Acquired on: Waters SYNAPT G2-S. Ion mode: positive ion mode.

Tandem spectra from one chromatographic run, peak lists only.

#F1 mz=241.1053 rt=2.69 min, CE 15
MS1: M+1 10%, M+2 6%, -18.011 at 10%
m/z | abundance
167.0701 | 100
237.2356 | 90
133.1750 | 85
133.0998 | 80
148.0390 | 72
120.0467 | 68
188.1441 | 65
105.1133 | 64
156.0906 | 64
241.1077 | 64
144.0850 | 62
218.1748 | 62
220.7747 | 61
124.0224 | 59
105.0718 | 51
147.9964 | 51
201.9222 | 51
120.0916 | 48

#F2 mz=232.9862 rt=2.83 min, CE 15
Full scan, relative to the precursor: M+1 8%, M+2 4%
m/z | abundance
125.0253 | 100
153.0312 | 65
135.0461 | 54
130.0650 | 45
193.2358 | 45
115.0539 | 44
162.8385 | 40
116.0623 | 36
160.0630 | 36
178.0813 | 35
201.0622 | 35
109.0063 | 34
135.0973 | 32
140.9423 | 31
175.0931 | 31
196.1459 | 30
142.8651 | 29
145.0676 | 29

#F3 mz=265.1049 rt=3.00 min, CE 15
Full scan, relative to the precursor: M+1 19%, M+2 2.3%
m/z | abundance
197.0799 | 100
187.0117 | 54
154.0628 | 44
265.1025 | 39
139.0378 | 31
130.0511 | 29
197.0874 | 26
224.0675 | 23
135.0424 | 21
184.9917 | 21
160.0553 | 19
108.0592 | 17
157.1020 | 17
130.1256 | 16
184.0573 | 16
202.0898 | 16
111.0461 | 16
207.1059 | 16

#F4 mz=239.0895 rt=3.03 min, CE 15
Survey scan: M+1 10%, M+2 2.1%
m/z | abundance
239.0899 | 100
166.0896 | 96
119.0434 | 58
220.1365 | 57
137.0433 | 57
145.8926 | 57
160.1113 | 55
100.9360 | 54
139.8331 | 47
115.0536 | 46
109.1005 | 43
112.0313 | 41
196.9621 | 41
110.9532 | 40
131.0497 | 40
177.0961 | 37
198.0095 | 36
123.0725 | 35

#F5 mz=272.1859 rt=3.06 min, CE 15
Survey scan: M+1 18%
m/z | abundance
129.0367 | 100
144.1031 | 88
128.0535 | 75
190.8329 | 73
194.9972 | 73
132.9065 | 70
142.0699 | 70
237.9736 | 70
114.0659 | 68
194.0455 | 68
148.9996 | 66
148.0764 | 61
200.0752 | 61
123.0842 | 59
197.1108 | 59
152.9882 | 57
256.0974 | 57
214.0493 | 55

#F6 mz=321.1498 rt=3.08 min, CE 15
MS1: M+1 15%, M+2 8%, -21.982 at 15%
m/z | abundance
133.9836 | 100
260.0460 | 50
190.0515 | 49
321.1453 | 46
174.1010 | 45
131.0514 | 44
180.9977 | 42
133.0576 | 42
161.1360 | 37
184.0010 | 37
227.0458 | 37
168.0814 | 35
133.1004 | 34
150.9844 | 34
225.0395 | 33
195.0365 | 32
226.1081 | 31
258.1643 | 31

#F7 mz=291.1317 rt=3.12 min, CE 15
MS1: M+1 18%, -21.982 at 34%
m/z | abundance
291.1330 | 100
133.9827 | 62
153.1289 | 50
231.0641 | 45
144.0804 | 42
146.0606 | 42
252.8688 | 42
205.0207 | 38
103.0548 | 36
181.0538 | 36
151.0459 | 34
168.0677 | 29
126.8272 | 27
238.8377 | 27
247.0004 | 27
145.0643 | 26
133.0765 | 25
187.9968 | 24

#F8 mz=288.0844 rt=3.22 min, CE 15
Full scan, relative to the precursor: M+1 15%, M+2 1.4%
m/z | abundance
151.0481 | 100
131.0515 | 48
189.0250 | 46
130.0776 | 46
229.1028 | 43
230.1017 | 38
187.0061 | 34
153.0591 | 33
214.0747 | 33
274.1017 | 33
187.0887 | 32
234.1140 | 32
167.9978 | 31
246.1140 | 30
272.1176 | 29
128.0634 | 28
251.0212 | 26
165.0238 | 26

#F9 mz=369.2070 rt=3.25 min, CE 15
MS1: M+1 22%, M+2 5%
m/z | abundance
369.2078 | 100
280.1517 | 6
153.0222 | 4
230.1684 | 4
167.0074 | 3
195.1017 | 3
109.9814 | 3
203.1091 | 3
296.8426 | 3
125.0564 | 3
226.9481 | 3
111.0800 | 3
311.9687 | 3
297.3612 | 3
126.0636 | 3
175.0771 | 3
289.2260 | 3
157.0737 | 2

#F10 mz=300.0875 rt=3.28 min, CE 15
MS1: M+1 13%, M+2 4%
m/z | abundance
133.1013 | 100
132.9976 | 89
115.0565 | 78
153.0694 | 73
152.0624 | 72
239.9584 | 69
261.9326 | 69
198.0218 | 67
120.9737 | 66
236.9733 | 66
218.9736 | 62
154.9795 | 59
128.0470 | 58
137.0339 | 55
186.0905 | 55
216.9593 | 53
109.1351 | 51
216.0267 | 50

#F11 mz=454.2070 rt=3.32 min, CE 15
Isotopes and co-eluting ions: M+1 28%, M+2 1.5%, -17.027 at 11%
m/z | abundance
278.1765 | 100
279.1572 | 22
277.1377 | 13
210.0964 | 12
279.1923 | 11
280.1808 | 8
277.1718 | 7
118.0668 | 7
217.0335 | 7
260.1667 | 7
229.1564 | 7
296.0509 | 6
430.0599 | 6
229.1197 | 6
134.0958 | 6
203.0918 | 6
248.0505 | 6
216.1472 | 6

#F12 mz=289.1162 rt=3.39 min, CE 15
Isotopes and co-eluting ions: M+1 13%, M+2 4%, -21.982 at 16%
m/z | abundance
289.1176 | 100
201.0998 | 50
169.1077 | 48
236.0425 | 43
138.9614 | 39
199.0472 | 37
201.0942 | 33
145.1026 | 31
214.1714 | 30
233.2303 | 30
101.8551 | 29
187.9910 | 29
202.0838 | 29
171.1183 | 29
117.0668 | 26
101.0622 | 25
172.9989 | 25
169.0692 | 25

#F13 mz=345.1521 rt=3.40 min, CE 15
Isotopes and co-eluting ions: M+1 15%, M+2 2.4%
m/z | abundance
345.1505 | 100
212.0526 | 19
201.0969 | 18
243.0817 | 18
262.9855 | 17
190.0455 | 15
121.0984 | 15
167.0912 | 14
139.1152 | 14
244.8876 | 14
160.9939 | 13
197.0985 | 13
265.0463 | 13
243.0884 | 13
263.0712 | 13
100.9517 | 12
132.9844 | 12
264.0566 | 12

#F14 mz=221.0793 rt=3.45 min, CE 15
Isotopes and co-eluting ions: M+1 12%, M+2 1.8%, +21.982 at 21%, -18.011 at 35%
m/z | abundance
112.0495 | 100
180.8120 | 90
143.0751 | 81
165.0745 | 75
136.0866 | 73
132.0823 | 71
135.9797 | 71
181.9335 | 65
155.0219 | 62
177.0718 | 62
163.0729 | 58
142.0816 | 56
155.0823 | 56
178.9749 | 56
202.0780 | 52
118.0739 | 50
221.0784 | 50
104.0496 | 48

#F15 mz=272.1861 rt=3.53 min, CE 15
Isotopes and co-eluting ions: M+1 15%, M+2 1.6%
m/z | abundance
238.1771 | 100
226.1795 | 96
115.0531 | 83
111.0777 | 82
177.9713 | 80
146.0962 | 77
272.1873 | 66
135.0468 | 60
193.0588 | 60
172.0745 | 59
150.9138 | 58
163.0713 | 58
161.0635 | 56
238.1820 | 55
167.0262 | 55
196.0768 | 55
198.0010 | 53
132.9033 | 52

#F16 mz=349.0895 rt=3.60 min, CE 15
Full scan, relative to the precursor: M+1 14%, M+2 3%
m/z | abundance
170.0591 | 100
128.0639 | 78
141.0755 | 65
251.0388 | 62
335.1511 | 62
182.0172 | 58
240.1606 | 50
114.0520 | 50
232.0653 | 49
137.0965 | 47
182.0278 | 44
163.0102 | 44
290.0549 | 43
151.0427 | 42
267.1784 | 42
131.0160 | 40
145.1009 | 39
222.0929 | 39

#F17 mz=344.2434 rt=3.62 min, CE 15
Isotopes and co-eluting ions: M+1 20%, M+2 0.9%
m/z | abundance
344.2463 | 100
303.0139 | 58
170.0596 | 55
259.9591 | 55
186.9996 | 43
107.0869 | 40
254.0152 | 40
265.0435 | 40
211.9442 | 37
123.1178 | 35
275.1312 | 34
193.0283 | 32
250.0964 | 32
258.0992 | 32
242.1987 | 30
214.1012 | 28
118.9201 | 26
129.0741 | 26

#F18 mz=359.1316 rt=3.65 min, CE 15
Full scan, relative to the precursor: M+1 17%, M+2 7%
m/z | abundance
183.0976 | 100
259.9122 | 84
162.1007 | 78
322.1129 | 69
138.0909 | 67
325.1718 | 66
206.1146 | 64
284.9048 | 59
234.9088 | 58
359.1270 | 58
152.0966 | 56
166.0446 | 56
133.9807 | 53
234.2192 | 53
309.7005 | 53
131.0550 | 50
168.9609 | 50
200.1187 | 50

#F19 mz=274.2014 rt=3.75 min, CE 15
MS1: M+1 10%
m/z | abundance
153.0192 | 100
154.0220 | 25
147.0440 | 19
132.9050 | 11
119.0504 | 10
133.9132 | 5
212.9190 | 4
148.0516 | 4

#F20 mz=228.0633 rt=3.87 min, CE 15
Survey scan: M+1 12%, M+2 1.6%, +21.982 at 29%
m/z | abundance
157.1006 | 100
141.0551 | 93
126.8993 | 85
150.9158 | 85
158.0609 | 85
167.9172 | 83
128.0564 | 74
189.0687 | 74
168.0671 | 70
179.0895 | 70
100.9914 | 67
171.0410 | 65
165.0688 | 65
155.0824 | 61
143.0844 | 59
173.0965 | 59
103.0555 | 54
153.0698 | 54

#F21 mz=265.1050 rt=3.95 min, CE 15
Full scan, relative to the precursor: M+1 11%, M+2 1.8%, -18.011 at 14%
m/z | abundance
107.9967 | 100
192.0402 | 89
150.9144 | 82
161.0307 | 77
132.9039 | 73
165.0547 | 71
192.9131 | 66
163.0421 | 64
209.0493 | 61
227.1423 | 57
198.9301 | 55
211.1463 | 55
225.0813 | 55
115.0572 | 54
196.8733 | 54
208.0167 | 54
156.0661 | 52
184.9444 | 50

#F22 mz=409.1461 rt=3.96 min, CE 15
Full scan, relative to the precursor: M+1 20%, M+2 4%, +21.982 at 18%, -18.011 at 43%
m/z | abundance
237.1165 | 100
181.0144 | 91
167.0303 | 64
233.9458 | 61
287.0880 | 61
190.9752 | 57
237.1086 | 54
161.0958 | 53
305.7516 | 49
247.0960 | 48
233.1057 | 45
252.9691 | 43
235.1700 | 42
402.1984 | 42
135.0237 | 40
217.0631 | 40
233.1165 | 40
137.0605 | 40

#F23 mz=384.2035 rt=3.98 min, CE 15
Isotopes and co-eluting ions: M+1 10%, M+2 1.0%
m/z | abundance
384.2024 | 100
149.0963 | 19
122.9789 | 12
178.0111 | 12
247.0749 | 11
309.3294 | 10
348.9436 | 10
309.2810 | 9
189.1019 | 9
137.9780 | 9
251.0558 | 9
217.2564 | 9
328.2856 | 8
336.6953 | 8
171.9468 | 8
290.8782 | 8
119.0867 | 7
197.9204 | 7

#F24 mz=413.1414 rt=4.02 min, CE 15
m/z | abundance
234.0831 | 100
144.9651 | 70
188.0267 | 54
172.9585 | 47
138.9721 | 46
189.0401 | 43
263.0791 | 41
119.0186 | 39
189.0230 | 39
238.1907 | 37
113.9663 | 36
168.0532 | 36
177.0184 | 36
180.0706 | 36
280.0875 | 34
153.9357 | 32
191.0364 | 30
291.0980 | 29

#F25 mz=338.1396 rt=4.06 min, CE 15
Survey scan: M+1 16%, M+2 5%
m/z | abundance
338.1377 | 100
320.1278 | 25
250.1227 | 21
225.9030 | 19
215.0122 | 18
179.7949 | 18
279.0873 | 14
149.8902 | 14
175.1122 | 14
162.0401 | 13
227.0502 | 13
120.9751 | 12
293.7699 | 12
161.0279 | 12
335.1120 | 12
224.0209 | 12
134.9914 | 11
136.9306 | 11

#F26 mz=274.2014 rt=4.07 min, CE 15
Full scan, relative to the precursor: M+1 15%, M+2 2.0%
m/z | abundance
103.0541 | 100
144.1026 | 44
132.9043 | 38
274.1987 | 28
149.9097 | 26
131.0508 | 25
133.9125 | 25
176.9642 | 25
191.9878 | 16
140.0075 | 16
175.1134 | 15
177.9045 | 15
188.8819 | 14
205.0899 | 14
246.1304 | 13
191.9453 | 12
232.1486 | 12
162.1364 | 12

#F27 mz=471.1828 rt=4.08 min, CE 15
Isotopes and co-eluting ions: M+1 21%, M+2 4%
m/z | abundance
277.1410 | 100
295.1500 | 89
297.1654 | 82
295.1875 | 26
296.1513 | 26
298.1693 | 25
278.1425 | 22
109.0656 | 14
471.1807 | 14
189.0522 | 14
260.8944 | 13
298.1092 | 13
290.1853 | 12
327.0346 | 11
205.0575 | 11
365.1745 | 11
297.1422 | 11
279.1547 | 11

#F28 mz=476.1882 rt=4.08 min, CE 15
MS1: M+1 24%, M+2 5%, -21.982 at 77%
m/z | abundance
300.1585 | 100
301.0668 | 82
300.1499 | 39
258.0515 | 29
179.0358 | 29
165.0187 | 27
425.2936 | 27
301.1118 | 25
301.1062 | 24
301.1633 | 21
371.9084 | 21
145.1044 | 19
203.1436 | 19
476.1870 | 19
294.0767 | 18
239.0916 | 18
177.0524 | 17
263.0226 | 16

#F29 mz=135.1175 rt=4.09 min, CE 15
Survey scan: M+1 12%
m/z | abundance
119.0650 | 100

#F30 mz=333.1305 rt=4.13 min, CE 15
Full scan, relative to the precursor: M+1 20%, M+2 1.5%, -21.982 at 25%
m/z | abundance
333.1293 | 100
187.0445 | 78
133.0677 | 69
178.0950 | 54
144.8701 | 49
147.1194 | 48
202.0328 | 48
151.0187 | 44
204.9838 | 44
105.0706 | 43
233.8280 | 43
132.9139 | 43
296.8924 | 42
273.0801 | 40
193.9663 | 39
200.0324 | 38
302.7099 | 38
183.0937 | 36

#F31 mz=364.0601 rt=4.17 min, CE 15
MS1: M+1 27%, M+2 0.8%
m/z | abundance
165.9961 | 100
227.0592 | 91
153.0181 | 84
155.0877 | 72
210.0521 | 63
262.9704 | 56
249.1387 | 56
154.0183 | 55
189.1312 | 55
124.0126 | 49
191.0381 | 43
203.0842 | 43
153.0260 | 41
112.9892 | 40
160.9986 | 40
249.1340 | 37
310.7961 | 37
341.7206 | 37

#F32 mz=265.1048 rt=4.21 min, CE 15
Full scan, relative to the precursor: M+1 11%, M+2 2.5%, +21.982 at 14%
m/z | abundance
130.0509 | 100
209.0468 | 82
119.0175 | 67
124.0086 | 67
132.9064 | 66
163.0449 | 57
150.9149 | 50
147.0821 | 46
187.0051 | 46
181.0796 | 45
139.0390 | 44
165.0660 | 44
151.9213 | 43
249.1642 | 43
161.8471 | 40
243.0901 | 40
117.0691 | 39
153.0559 | 38

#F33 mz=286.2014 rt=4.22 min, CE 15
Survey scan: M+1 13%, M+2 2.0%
m/z | abundance
185.0228 | 100
153.0748 | 98
227.1284 | 76
124.0078 | 61
210.8738 | 60
132.9975 | 55
209.8720 | 55
105.0708 | 52
143.0849 | 51
225.0787 | 51
209.0957 | 46
125.0985 | 45
116.0639 | 43
159.0493 | 42
229.8746 | 42
207.0700 | 40
227.8861 | 39
123.0570 | 39

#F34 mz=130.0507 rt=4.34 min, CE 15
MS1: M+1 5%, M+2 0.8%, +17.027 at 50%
m/z | abundance
103.0555 | 100
128.0482 | 52
125.1494 | 32
124.1386 | 29
117.9985 | 22
109.9561 | 21
114.1541 | 18
118.0929 | 16
100.0744 | 14
102.0322 | 14
109.8482 | 12
110.1488 | 12
119.9087 | 12
123.0592 | 12
120.1060 | 11
127.0573 | 11
107.9171 | 11
110.9831 | 10

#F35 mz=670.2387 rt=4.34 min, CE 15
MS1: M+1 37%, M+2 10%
m/z | abundance
280.0874 | 100
298.0981 | 69
281.0931 | 49
210.0098 | 25
283.0961 | 17
342.0863 | 16
384.0984 | 12
140.9887 | 11
410.1123 | 11
239.0857 | 9
182.0157 | 9
154.0189 | 9
155.9984 | 9
224.0242 | 8
209.0484 | 7
299.1013 | 7
128.0042 | 7
670.2366 | 6

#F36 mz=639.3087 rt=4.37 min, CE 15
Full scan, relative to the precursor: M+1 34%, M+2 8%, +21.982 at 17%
m/z | abundance
293.1477 | 100
294.1503 | 11
369.1507 | 11
313.1350 | 5
249.1448 | 4

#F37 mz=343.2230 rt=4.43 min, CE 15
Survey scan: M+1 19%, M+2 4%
m/z | abundance
343.2232 | 100
243.8626 | 40
220.0946 | 35
139.9936 | 28
159.0954 | 27
200.1296 | 27
140.1084 | 23
229.9920 | 23
269.9051 | 22
144.1025 | 21
243.0494 | 21
149.9061 | 20
161.8583 | 20
269.8418 | 20
184.9947 | 19
227.1426 | 19
215.1488 | 19
139.0043 | 18

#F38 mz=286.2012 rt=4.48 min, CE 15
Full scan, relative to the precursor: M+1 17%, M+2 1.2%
m/z | abundance
209.8728 | 100
209.8776 | 89
149.9088 | 88
200.0290 | 77
202.8625 | 75
182.1114 | 74
242.1470 | 74
159.1172 | 71
107.0830 | 66
148.9256 | 65
208.1175 | 60
130.0714 | 60
147.1155 | 58
153.0688 | 54
192.9374 | 51
231.1544 | 51
155.0888 | 49
195.0061 | 49

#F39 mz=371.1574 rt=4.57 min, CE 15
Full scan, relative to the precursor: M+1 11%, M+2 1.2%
m/z | abundance
194.1243 | 100
371.1581 | 58
193.1197 | 36
194.1173 | 22
211.0829 | 21
110.9785 | 17
195.1293 | 16
220.0205 | 16
171.1162 | 15
354.0903 | 15
261.0614 | 14
155.0863 | 13
107.0498 | 12
162.0112 | 12
211.0436 | 11
107.0833 | 11
192.0227 | 11
133.0975 | 11

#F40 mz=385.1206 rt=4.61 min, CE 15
m/z | abundance
264.0855 | 100
209.1155 | 60
218.0165 | 56
165.0808 | 47
121.0924 | 37
297.0271 | 37
216.9658 | 36
207.9778 | 35
304.7952 | 34
326.9911 | 34
129.0686 | 33
247.1740 | 31
195.2400 | 30
220.8047 | 30
257.0891 | 28
267.0152 | 28
175.1158 | 27
151.9911 | 25

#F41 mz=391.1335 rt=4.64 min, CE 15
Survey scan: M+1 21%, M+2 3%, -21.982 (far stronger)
m/z | abundance
147.9952 | 100
391.1302 | 94
280.1422 | 66
215.1029 | 62
247.1053 | 55
154.9462 | 49
304.8029 | 45
309.0399 | 43
235.1073 | 42
105.0692 | 41
306.1149 | 41
239.0068 | 40
274.0871 | 39
267.1540 | 38
241.9608 | 36
197.0544 | 35
219.0990 | 35
224.8277 | 35

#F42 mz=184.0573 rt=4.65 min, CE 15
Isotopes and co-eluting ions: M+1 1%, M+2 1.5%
m/z | abundance
128.0639 | 100
105.0704 | 71
169.1000 | 39
135.0781 | 30
152.0788 | 28
154.0638 | 27
141.0693 | 25

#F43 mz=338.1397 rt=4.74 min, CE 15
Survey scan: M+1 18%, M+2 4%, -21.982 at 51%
m/z | abundance
338.1375 | 100
295.1362 | 41
201.0040 | 31
316.8170 | 30
151.9933 | 29
239.0577 | 28
272.9125 | 28
184.0057 | 27
121.0660 | 26
179.0186 | 26
191.0722 | 24
130.9823 | 22
282.1224 | 22
164.0401 | 21
173.0048 | 21
203.0374 | 21
127.9962 | 21
250.0895 | 21

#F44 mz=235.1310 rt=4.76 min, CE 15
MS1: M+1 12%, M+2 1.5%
m/z | abundance
149.9051 | 100
133.9143 | 81
132.9041 | 72
150.9144 | 69
177.9022 | 43
177.9212 | 43
136.8970 | 36
166.0121 | 35
179.9590 | 34
154.9042 | 27
156.8891 | 24
171.9311 | 24
135.0120 | 23
133.0325 | 22
175.9414 | 21
179.1116 | 21
151.9203 | 20
165.0604 | 20

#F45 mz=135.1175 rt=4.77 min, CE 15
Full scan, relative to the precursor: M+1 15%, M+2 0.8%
m/z | abundance
109.1051 | 100

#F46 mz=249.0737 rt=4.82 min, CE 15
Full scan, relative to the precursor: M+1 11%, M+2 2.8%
m/z | abundance
149.9080 | 100
132.9039 | 98
167.9164 | 57
161.0610 | 34
190.9343 | 32
150.9146 | 24
151.9246 | 21
173.0598 | 15
165.9223 | 14
133.9046 | 14
117.0731 | 14
129.0746 | 13
149.0597 | 13
111.9964 | 12
211.7863 | 12
119.0893 | 12
171.0833 | 11
141.0711 | 11

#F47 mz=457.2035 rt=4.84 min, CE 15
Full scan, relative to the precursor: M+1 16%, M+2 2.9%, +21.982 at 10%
m/z | abundance
281.1725 | 100
282.1761 | 26
391.1337 | 8
171.0696 | 5
281.8382 | 5
169.9909 | 5
251.0928 | 5
134.1541 | 5
195.0195 | 5
195.0627 | 4
257.9943 | 4

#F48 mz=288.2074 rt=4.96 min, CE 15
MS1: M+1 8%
m/z | abundance
145.1067 | 100
144.1003 | 71
288.2064 | 54
228.1336 | 47
171.1149 | 13
126.1031 | 13
130.0819 | 12
175.0750 | 11
185.8867 | 11
115.0606 | 10
130.0723 | 10
204.9778 | 10
160.9912 | 10
187.0051 | 9
126.0979 | 9
158.9745 | 9
159.0456 | 9
203.1469 | 8

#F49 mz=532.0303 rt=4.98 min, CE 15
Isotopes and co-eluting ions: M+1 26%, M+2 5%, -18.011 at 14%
m/z | abundance
416.0164 | 100
289.1028 | 45
265.9502 | 44
290.1070 | 43
456.0107 | 42
277.0683 | 38
355.9939 | 34
404.4655 | 32
427.0066 | 30
460.7052 | 30
311.0526 | 29
446.8076 | 29
337.9994 | 26
232.9564 | 25
337.9872 | 24
338.9966 | 24
365.0242 | 21
397.0562 | 21

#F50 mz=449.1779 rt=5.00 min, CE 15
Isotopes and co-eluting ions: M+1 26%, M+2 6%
m/z | abundance
449.1776 | 100
189.0560 | 6
274.1440 | 5
275.1483 | 2
161.0606 | 1
286.1214 | 1
133.0650 | 1
105.0693 | 1
287.1226 | 1
190.0631 | 1
115.0567 | 1
190.0558 | 1
336.0077 | 1
403.2842 | 1
432.9509 | 1
276.1613 | 1
338.9347 | 1
152.1092 | 1

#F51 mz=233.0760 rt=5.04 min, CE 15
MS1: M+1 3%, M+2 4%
m/z | abundance
132.9039 | 100
133.9119 | 44
150.9155 | 37
149.9076 | 35
145.9996 | 20
134.9552 | 18
153.0206 | 18
131.0836 | 14
133.1005 | 11
152.9045 | 11
158.9960 | 10
111.9831 | 10
206.2620 | 10
133.8201 | 8
140.9156 | 8
186.0129 | 7
179.0765 | 7
117.0644 | 7

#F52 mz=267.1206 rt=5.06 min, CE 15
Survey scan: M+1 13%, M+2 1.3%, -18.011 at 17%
m/z | abundance
267.1206 | 100
166.9329 | 60
192.0912 | 39
152.9126 | 38
156.8888 | 32
131.0837 | 31
242.1420 | 30
169.1050 | 29
169.1007 | 29
132.9056 | 28
193.1054 | 28
110.9767 | 27
240.0298 | 27
108.9982 | 27
145.1014 | 26
197.1310 | 24
183.1176 | 21
133.9128 | 21

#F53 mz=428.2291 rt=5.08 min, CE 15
m/z | abundance
428.2296 | 100
149.0296 | 28
255.0957 | 22
380.0661 | 21
253.1431 | 15
303.0750 | 15
237.0600 | 13
299.2347 | 13
412.7648 | 12
181.1062 | 12
255.1610 | 12
285.9511 | 12
304.8011 | 12
129.0724 | 11
298.9702 | 11
403.3243 | 11
240.1179 | 11
198.9394 | 11

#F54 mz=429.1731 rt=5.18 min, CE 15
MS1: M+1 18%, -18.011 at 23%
m/z | abundance
253.1425 | 100
254.1468 | 20
257.1522 | 20
184.0754 | 11
429.1750 | 11
306.0942 | 11
255.1533 | 10
105.0728 | 9
265.8336 | 9
350.3318 | 9
133.1005 | 8
180.1032 | 8
257.7248 | 8
167.0724 | 8
316.2989 | 8
177.1268 | 7
199.9929 | 7
234.0747 | 7

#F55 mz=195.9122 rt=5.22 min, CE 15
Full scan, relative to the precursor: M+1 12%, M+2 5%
m/z | abundance
154.9391 | 100
145.0295 | 97
108.0148 | 78
118.9189 | 73
113.9639 | 59
162.0390 | 49
115.0535 | 40

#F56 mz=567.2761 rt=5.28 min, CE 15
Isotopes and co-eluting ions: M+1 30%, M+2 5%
m/z | abundance
391.2451 | 100
392.2496 | 20
567.2756 | 18

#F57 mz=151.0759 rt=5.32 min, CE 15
m/z | abundance
151.0772 | 100
123.0822 | 77
109.0609 | 38
139.0595 | 24
107.0492 | 23
121.0674 | 14
106.0747 | 12
110.0813 | 10
125.0381 | 9

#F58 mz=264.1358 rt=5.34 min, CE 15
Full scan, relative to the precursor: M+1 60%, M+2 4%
m/z | abundance
151.0761 | 100
152.0797 | 14
150.0667 | 12
107.0500 | 9
105.0713 | 7
189.0949 | 7
150.9138 | 6
123.0804 | 6
230.1236 | 5
229.1210 | 5
135.0800 | 5
191.1062 | 4
138.0651 | 4

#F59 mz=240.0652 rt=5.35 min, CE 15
m/z | abundance
190.9232 | 100
223.0536 | 77
206.8211 | 75
151.0749 | 70
133.9100 | 67
214.2190 | 65
195.0266 | 62
169.8897 | 55
151.9229 | 47
183.9996 | 43
135.0813 | 42
236.9801 | 42
145.9673 | 40
169.9169 | 40
142.9083 | 38
152.0622 | 38
189.0892 | 38
168.9294 | 35

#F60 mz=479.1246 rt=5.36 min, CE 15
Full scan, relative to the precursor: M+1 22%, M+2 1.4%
m/z | abundance
303.0912 | 100
479.1271 | 34
153.0234 | 24
304.0938 | 16
165.0235 | 13
321.1001 | 10
171.0331 | 7
191.0701 | 7
304.0863 | 6
153.0183 | 5
286.0846 | 5
433.1036 | 4
304.1044 | 4

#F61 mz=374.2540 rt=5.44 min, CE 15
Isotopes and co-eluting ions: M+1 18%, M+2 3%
m/z | abundance
295.6876 | 100
177.1321 | 93
158.0941 | 91
241.0856 | 89
204.9772 | 74
185.9974 | 67
271.0416 | 65
293.0053 | 65
170.0250 | 59
338.9184 | 59
227.0166 | 57
125.9408 | 56
211.9083 | 56
189.1253 | 54
213.0435 | 54
318.0543 | 54
157.0508 | 52
241.9670 | 48

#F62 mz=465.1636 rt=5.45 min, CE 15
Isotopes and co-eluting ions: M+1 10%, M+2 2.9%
m/z | abundance
161.0569 | 100
321.0370 | 98
190.0075 | 85
192.0247 | 85
231.0626 | 81
141.9708 | 77
307.1223 | 77
308.0286 | 75
213.0865 | 73
289.1172 | 71
110.0602 | 69
154.9354 | 69
251.0996 | 69
323.0844 | 69
223.0997 | 67
292.1645 | 67
314.1841 | 67
219.9804 | 65

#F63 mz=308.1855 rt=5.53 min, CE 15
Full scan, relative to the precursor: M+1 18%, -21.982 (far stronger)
m/z | abundance
209.8737 | 100
250.9015 | 14
227.8838 | 14
165.0917 | 13
228.8850 | 12
268.9120 | 9
210.8740 | 9
116.0594 | 6
192.8717 | 6
146.0695 | 6
237.0094 | 6
123.0472 | 6
117.0715 | 5
106.1107 | 5
250.8957 | 5
276.0689 | 5
105.0711 | 4
251.9001 | 4

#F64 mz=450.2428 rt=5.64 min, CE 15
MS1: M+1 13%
m/z | abundance
276.1593 | 100
123.0448 | 31
450.2465 | 23
277.1638 | 23
138.0918 | 14
277.1782 | 10
122.0347 | 7
277.1570 | 5
277.1416 | 5
273.0776 | 5
274.1465 | 5

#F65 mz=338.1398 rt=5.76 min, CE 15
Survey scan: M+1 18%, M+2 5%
m/z | abundance
338.1408 | 100
299.1132 | 19
163.0748 | 16
296.1290 | 14
194.0866 | 12
181.0217 | 10
147.9970 | 9
173.0959 | 9
184.0209 | 9
323.8077 | 9
111.9852 | 9
239.0402 | 9
116.0592 | 9
154.0798 | 8
169.0176 | 8
180.0264 | 8
191.9946 | 8
110.0733 | 8

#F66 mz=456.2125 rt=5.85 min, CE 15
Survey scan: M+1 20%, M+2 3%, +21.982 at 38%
m/z | abundance
279.1536 | 100
279.1778 | 57
151.0774 | 52
279.1662 | 48
278.1781 | 34
369.0901 | 34
201.1136 | 32
254.0600 | 32
281.1773 | 30
424.5201 | 30
120.0897 | 28
278.0295 | 25
301.1743 | 25
266.0445 | 23
156.8855 | 23
184.9559 | 23
218.1644 | 23
225.0987 | 23

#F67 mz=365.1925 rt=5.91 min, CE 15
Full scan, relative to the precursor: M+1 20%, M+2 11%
m/z | abundance
171.1195 | 100
185.0993 | 69
229.0711 | 69
155.0870 | 66
175.0161 | 65
181.2080 | 65
235.0618 | 57
147.1191 | 55
291.0873 | 51
295.2069 | 51
129.0676 | 49
188.1179 | 47
253.1523 | 47
137.0939 | 45
302.1568 | 45
123.0779 | 44
167.0148 | 44
253.1902 | 44

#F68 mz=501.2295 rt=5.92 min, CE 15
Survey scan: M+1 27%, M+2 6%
m/z | abundance
325.1990 | 100
309.1142 | 51
235.1047 | 45
174.0153 | 45
176.0250 | 44
176.0297 | 39
103.0572 | 33
438.2190 | 32
260.0855 | 30
265.1986 | 30
323.0584 | 30
174.0092 | 30
396.8506 | 29
341.0341 | 28
307.1001 | 28
374.0543 | 28
187.0730 | 27
327.1027 | 27

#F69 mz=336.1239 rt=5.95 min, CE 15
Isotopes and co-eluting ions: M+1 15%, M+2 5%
m/z | abundance
336.1245 | 100
294.1149 | 11
289.9151 | 9
248.1058 | 8
249.0893 | 8
127.9942 | 7
226.0670 | 6
152.0332 | 6
202.1569 | 5
165.0706 | 5
276.1540 | 4
178.9436 | 4
198.1022 | 4
115.0562 | 4
240.2412 | 4
103.1368 | 4
124.0706 | 4
329.6644 | 4

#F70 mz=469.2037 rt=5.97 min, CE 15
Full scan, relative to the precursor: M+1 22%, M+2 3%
m/z | abundance
293.1727 | 100
295.1892 | 20
294.1756 | 15
296.1279 | 11
165.0917 | 8
247.1382 | 8
413.1909 | 6
151.0777 | 6
119.0877 | 6
274.1789 | 5
168.0928 | 5
288.0561 | 5
325.1553 | 5
297.1666 | 4
199.0208 | 4

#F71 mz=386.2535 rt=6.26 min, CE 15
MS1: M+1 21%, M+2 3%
m/z | abundance
386.2531 | 100
220.1227 | 67
355.2653 | 62
129.0699 | 58
209.1383 | 55
179.1417 | 51
371.0588 | 48
132.0889 | 46
201.8890 | 45
197.1304 | 44
228.2311 | 43
166.0812 | 42
155.8294 | 39
143.0869 | 37
340.7073 | 37
105.0707 | 35
128.0490 | 35
259.1739 | 35

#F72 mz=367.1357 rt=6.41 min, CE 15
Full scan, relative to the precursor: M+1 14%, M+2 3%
m/z | abundance
203.0711 | 100
288.1595 | 34
137.0610 | 34
160.0526 | 27
115.0550 | 23
143.0506 | 18
204.0741 | 14
175.0774 | 11
188.0477 | 11
171.0439 | 7
151.0998 | 7
131.0508 | 5
144.0543 | 5
161.0608 | 5
116.0609 | 4
189.0534 | 4

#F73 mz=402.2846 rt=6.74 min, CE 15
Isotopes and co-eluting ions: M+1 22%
m/z | abundance
402.2861 | 100
189.1626 | 58
133.1029 | 52
181.1559 | 40
261.0891 | 38
332.1440 | 35
346.1566 | 31
202.0110 | 31
219.1296 | 28
239.1755 | 25
156.0948 | 24
230.1189 | 24
202.0858 | 23
262.0376 | 22
109.1041 | 21
203.1086 | 21
215.0696 | 21
370.2296 | 21

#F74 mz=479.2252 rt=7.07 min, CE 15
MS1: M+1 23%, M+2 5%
m/z | abundance
303.1924 | 100
304.1957 | 20
479.2216 | 10
199.0205 | 5
172.1946 | 5
307.1860 | 5
135.0796 | 5
107.0853 | 4
305.1712 | 4
305.2064 | 4
